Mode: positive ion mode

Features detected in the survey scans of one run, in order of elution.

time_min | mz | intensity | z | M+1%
4.11 | 110.022 | 8.9e0 | - | -
4.12 | 448.110 | 2.8e1 | - | -
4.12 | 169.053 | 1.1e1 | - | -
4.14 | 603.127 | 1.3e1 | - | -
4.14 | 112.961 | 7.1e0 | - | -
4.14 | 126.964 | 4.1e0 | - | -
4.15 | 619.079 | 3.4e1 | - | -
4.15 | 114.977 | 7.6e0 | - | -
4.15 | 564.591 | 7.1e0 | - | -
4.16 | 330.557 | 3.0e1 | 2 | 30
4.16 | 664.088 | 2.7e1 | - | -
4.16 | 145.938 | 1.4e1 | - | -
4.16 | 901.127 | 1.2e1 | - | -
4.16 | 565.869 | 9.1e0 | - | -
4.16 | 666.104 | 9.0e0 | - | -
4.16 | 777.140 | 4.1e0 | - | -
4.17 | 330.552 | 2.2e1 | - | -
4.19 | 611.154 | 2.3e1 | - | -
4.20 | 130.006 | 7.4e0 | - | -
4.20 | 102.033 | 4.2e0 | - | -
4.20 | 758.215 | 3.0e0 | - | -
4.20 | 179.073 | 3.0e0 | - | -
4.21 | 158.007 | 2.2e1 | - | -
4.21 | 102.008 | 5.1e0 | - | -
4.22 | 110.021 | 1.1e1 | - | -
4.22 | 112.018 | 1.1e1 | - | -
4.22 | 102.098 | 7.1e0 | - | -
4.23 | 117.937 | 5.4e0 | - | -
4.24 | 581.132 | 9.1e0 | - | -
4.24 | 159.671 | 2.0e0 | - | -
4.27 | 141.959 | 3.4e1 | - | -
4.29 | 617.158 | 2.6e1 | - | -
4.29 | 528.037 | 6.5e0 | - | -
4.30 | 241.890 | 6.1e0 | - | -
4.30 | 600.968 | 5.1e0 | - | -
4.30 | 102.094 | 7.1e0 | - | -
4.31 | 112.016 | 1.7e1 | - | -
4.31 | 158.007 | 1.4e1 | - | -
4.32 | 145.932 | 1.1e1 | - | -
4.32 | 142.972 | 4.1e0 | - | -
4.32 | 202.954 | 3.0e0 | - | -
4.33 | 115.967 | 1.5e1 | - | -
4.35 | 114.976 | 1.3e1 | - | -
4.35 | 111.986 | 1.1e1 | - | -
4.35 | 159.967 | 1.1e1 | - | -
4.35 | 102.015 | 9.4e0 | - | -
4.35 | 153.014 | 3.0e0 | - | -
4.36 | 110.021 | 1.0e1 | - | -
4.38 | 100.509 | 9.1e0 | - | -
4.38 | 117.928 | 5.2e0 | - | -
4.38 | 313.904 | 3.0e0 | - | -
4.38 | 224.006 | 2.0e0 | - | -
4.39 | 105.038 | 1.8e1 | - | -
4.39 | 147.045 | 8.1e0 | - | -
4.39 | 594.167 | 6.3e0 | - | -
4.39 | 199.998 | 3.0e0 | - | -
4.41 | 177.057 | 1.8e1 | - | -
4.41 | 842.136 | 1.5e1 | - | -
4.41 | 845.105 | 5.1e0 | - | -
4.43 | 158.006 | 1.4e1 | - | -
4.46 | 169.984 | 1.1e1 | - | -
4.46 | 577.150 | 1.3e1 | 1 | 31
4.46 | 156.971 | 1.1e1 | - | -
4.47 | 611.165 | 3.1e1 | - | -
4.47 | 111.524 | 5.1e0 | - | -
4.48 | 129.961 | 2.0e0 | - | -
4.49 | 186.961 | 3.4e1 | - | -
4.49 | 737.417 | 9.1e0 | - | -
4.49 | 177.066 | 2.0e0 | - | -
4.49 | 619.252 | 2.0e0 | - | -
4.50 | 100.510 | 9.1e0 | - | -
4.50 | 483.232 | 9.1e0 | - | -
4.50 | 102.012 | 5.9e0 | - | -
4.50 | 612.156 | 4.1e0 | - | -
4.51 | 737.085 | 1.7e1 | - | -
4.51 | 112.959 | 1.5e1 | - | -
4.52 | 158.005 | 1.8e1 | - | -
4.52 | 140.997 | 4.1e0 | - | -
4.52 | 371.313 | 2.0e0 | - | -
4.52 | 115.964 | 1.0e1 | - | -
4.52 | 358.306 | 9.1e0 | - | -
4.52 | 566.174 | 5.1e0 | - | -
4.55 | 129.951 | 3.0e0 | - | -
4.56 | 149.954 | 5.1e0 | - | -
4.56 | 669.191 | 3.0e0 | - | -
4.57 | 169.973 | 9.1e0 | - | -
4.58 | 145.934 | 1.6e1 | - | -
4.60 | 159.964 | 1.4e1 | - | -
4.60 | 130.015 | 8.3e0 | - | -
4.61 | 582.146 | 1.2e1 | - | -
4.61 | 100.510 | 8.0e0 | - | -
4.62 | 233.076 | 1.0e1 | - | -
4.63 | 611.178 | 1.4e1 | - | -
4.63 | 145.930 | 1.1e1 | - | -
4.63 | 117.936 | 7.1e0 | - | -
4.63 | 158.009 | 1.3e1 | - | -
4.63 | 193.946 | 3.0e0 | - | -
4.64 | 137.066 | 1.4e1 | - | -
4.64 | 154.997 | 1.4e1 | - | -
4.65 | 521.191 | 2.2e1 | - | -
4.66 | 102.014 | 1.2e1 | - | -
4.66 | 391.275 | 4.1e0 | - | -
4.66 | 236.189 | 3.0e0 | - | -
4.67 | 111.986 | 1.8e1 | - | -
4.67 | 737.082 | 2.0e0 | - | -
4.68 | 117.959 | 6.1e0 | - | -
4.69 | 158.005 | 1.9e1 | - | -
4.69 | 100.012 | 4.1e0 | - | -
4.70 | 102.031 | 7.1e0 | - | -
4.71 | 465.131 | 1.5e1 | - | -
4.71 | 169.976 | 1.4e1 | - | -
4.71 | 303.875 | 5.1e0 | - | -
4.73 | 110.019 | 1.6e1 | - | -
4.73 | 578.185 | 8.1e0 | - | -
4.73 | 142.962 | 4.1e0 | - | -
4.73 | 176.968 | 4.1e0 | - | -
4.74 | 182.964 | 1.1e1 | - | -
4.74 | 511.124 | 4.1e0 | - | -
4.74 | 501.224 | 3.0e0 | - | -
4.74 | 140.992 | 3.0e0 | - | -
4.75 | 321.062 | 3.4e1 | - | -
4.76 | 154.994 | 1.4e1 | - | -
4.78 | 102.009 | 3.0e0 | - | -
4.79 | 111.982 | 1.5e1 | - | -
4.79 | 156.968 | 7.9e0 | - | -
4.79 | 139.959 | 4.1e0 | - | -
4.79 | 131.972 | 5.1e0 | - | -
4.80 | 126.963 | 3.0e0 | - | -
4.81 | 236.942 | 7.1e0 | - | -
4.82 | 112.018 | 2.2e1 | - | -
4.82 | 115.967 | 1.3e1 | - | -
4.83 | 159.966 | 1.4e1 | - | -
4.83 | 100.509 | 7.1e0 | - | -
4.84 | 856.163 | 2.2e1 | - | -
4.84 | 578.153 | 8.1e0 | - | -
4.85 | 823.207 | 2.8e1 | - | -
4.85 | 112.967 | 7.7e0 | - | -
4.85 | 111.526 | 6.1e0 | - | -
4.85 | 428.074 | 2.7e1 | - | -
4.85 | 158.006 | 2.1e1 | - | -
4.85 | 143.965 | 8.5e0 | - | -
4.86 | 793.206 | 2.7e1 | - | -
4.86 | 648.098 | 2.1e1 | - | -
4.86 | 841.114 | 6.1e0 | - | -
4.87 | 1596.364 | 1.5e1 | - | -
4.87 | 494.133 | 1.0e1 | - | -
4.87 | 787.250 | 7.1e0 | - | -
4.88 | 115.963 | 1.2e1 | - | -
4.88 | 772.989 | 1.2e1 | - | -
4.89 | 110.020 | 1.9e1 | - | -
4.89 | 102.090 | 7.1e0 | - | -
4.90 | 385.135 | 2.4e1 | - | -
4.90 | 141.965 | 3.5e1 | - | -
4.92 | 175.150 | 1.3e1 | - | -
4.92 | 130.011 | 1.1e1 | - | -
4.92 | 140.955 | 5.1e0 | - | -
4.92 | 100.015 | 3.0e0 | - | -
4.93 | 207.076 | 8.3e0 | - | -
4.94 | 251.187 | 1.4e1 | - | -
4.95 | 384.215 | 2.0e0 | - | -
4.96 | 169.981 | 9.8e0 | - | -
4.96 | 112.016 | 1.5e1 | - | -
4.97 | 154.961 | 4.1e0 | - | -
4.97 | 325.110 | 4.1e0 | - | -
4.98 | 114.973 | 1.5e1 | - | -
4.98 | 154.996 | 1.5e1 | - | -
4.98 | 701.213 | 1.1e1 | - | -
4.98 | 183.200 | 7.2e0 | - | -
4.98 | 596.162 | 7.1e0 | - | -
4.99 | 110.523 | 6.1e0 | - | -
5.00 | 155.981 | 4.1e0 | - | -
5.01 | 801.249 | 1.7e1 | - | -
5.01 | 143.036 | 6.1e0 | - | -
5.01 | 113.017 | 5.1e0 | - | -
5.01 | 184.988 | 5.1e0 | - | -
5.02 | 156.974 | 1.2e1 | - | -
5.02 | 566.176 | 5.1e0 | - | -
5.02 | 102.129 | 3.6e0 | - | -
5.03 | 209.156 | 1.2e1 | - | -
5.03 | 112.962 | 1.1e1 | - | -
5.03 | 183.956 | 3.0e0 | - | -
5.04 | 672.171 | 7.1e0 | - | -
5.04 | 237.106 | 6.8e0 | - | -
5.04 | 258.879 | 6.5e0 | - | -
5.04 | 131.981 | 4.1e0 | - | -
5.04 | 127.968 | 2.0e0 | - | -
5.05 | 133.100 | 3.4e0 | - | -
5.06 | 131.093 | 7.1e0 | - | -
5.07 | 111.986 | 1.7e1 | - | -
5.07 | 776.124 | 2.0e0 | - | -
5.10 | 159.966 | 1.4e1 | - | -
5.12 | 570.199 | 1.1e1 | - | -
5.12 | 236.176 | 3.0e0 | - | -
5.12 | 569.181 | 2.6e1 | - | -
5.12 | 130.006 | 5.5e0 | - | -
5.13 | 742.229 | 3.0e1 | - | -
5.13 | 133.106 | 1.8e1 | - | -
5.13 | 143.043 | 6.5e0 | - | -
5.13 | 371.210 | 6.1e0 | - | -
5.13 | 744.211 | 6.1e0 | - | -
